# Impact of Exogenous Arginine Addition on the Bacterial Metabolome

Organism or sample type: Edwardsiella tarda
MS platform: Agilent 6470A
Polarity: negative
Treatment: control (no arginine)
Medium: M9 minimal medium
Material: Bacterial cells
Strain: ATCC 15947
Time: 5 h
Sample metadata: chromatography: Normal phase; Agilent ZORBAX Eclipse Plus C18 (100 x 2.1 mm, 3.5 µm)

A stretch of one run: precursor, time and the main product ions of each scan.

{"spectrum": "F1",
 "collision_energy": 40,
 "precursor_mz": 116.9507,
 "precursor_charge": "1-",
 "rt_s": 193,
 "mz": [99.9246, 100.9248, 116.9542],
 "I": [100, 7, 6]}

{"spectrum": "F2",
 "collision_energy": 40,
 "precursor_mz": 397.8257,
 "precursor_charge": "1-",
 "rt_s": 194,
 "mz": [55.1230, 63.9955, 93.8792, 99.9246, 219.3720, 219.3986, 226.7127, 282.3878, 303.4371],
 "I": [19, 21, 19, 35, 100, 44, 20, 19, 25]}

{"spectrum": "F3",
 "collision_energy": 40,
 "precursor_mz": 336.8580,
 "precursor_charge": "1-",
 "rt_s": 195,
 "mz": [84.6989, 102.9474, 172.3729, 221.4971, 221.5225, 244.8783, 262.8914, 275.6229],
 "I": [44, 88, 41, 98, 75, 82, 100, 56]}

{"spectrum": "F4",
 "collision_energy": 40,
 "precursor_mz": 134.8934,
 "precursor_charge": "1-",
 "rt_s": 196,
 "mz": [75.0076, 87.0076, 99.9247, 134.8935],
 "I": [3, 1, 5, 100]}

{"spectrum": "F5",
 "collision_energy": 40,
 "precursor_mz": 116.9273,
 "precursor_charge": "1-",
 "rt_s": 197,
 "mz": [99.9246, 100.9247, 116.9277],
 "I": [17, 1, 100]}

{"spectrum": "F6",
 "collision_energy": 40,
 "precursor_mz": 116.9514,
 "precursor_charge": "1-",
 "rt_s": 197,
 "mz": [99.9246, 100.9247, 116.9480],
 "I": [100, 8, 9]}

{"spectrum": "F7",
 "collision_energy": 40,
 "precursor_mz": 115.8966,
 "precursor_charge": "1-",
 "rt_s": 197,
 "mz": [99.9246],
 "I": [100]}

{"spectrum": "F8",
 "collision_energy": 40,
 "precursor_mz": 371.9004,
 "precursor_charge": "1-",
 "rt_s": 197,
 "mz": [50.6256, 75.6929, 89.2002, 103.9190, 128.8418, 130.3450, 215.6350, 220.6495, 235.9258],
 "I": [22, 27, 20, 32, 24, 22, 21, 100, 62]}

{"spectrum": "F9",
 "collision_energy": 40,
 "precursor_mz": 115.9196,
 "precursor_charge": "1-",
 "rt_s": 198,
 "mz": [99.9246, 115.9197],
 "I": [59, 100]}

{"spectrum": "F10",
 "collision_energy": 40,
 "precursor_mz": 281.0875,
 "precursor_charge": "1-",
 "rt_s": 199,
 "mz": [57.9730, 65.9427, 103.9191, 106.9046, 115.9194, 150.0408, 174.8783, 218.8696],
 "I": [58, 46, 74, 51, 100, 82, 63, 56]}

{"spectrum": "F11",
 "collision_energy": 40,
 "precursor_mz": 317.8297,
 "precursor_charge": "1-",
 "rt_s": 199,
 "mz": [60.9707, 76.1698, 89.2051, 219.6309, 219.6577, 221.8418],
 "I": [19, 22, 21, 56, 100, 83]}

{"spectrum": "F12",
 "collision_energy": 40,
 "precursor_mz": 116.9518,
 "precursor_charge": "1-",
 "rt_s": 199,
 "mz": [99.9246, 100.9248, 116.9542],
 "I": [100, 7, 6]}
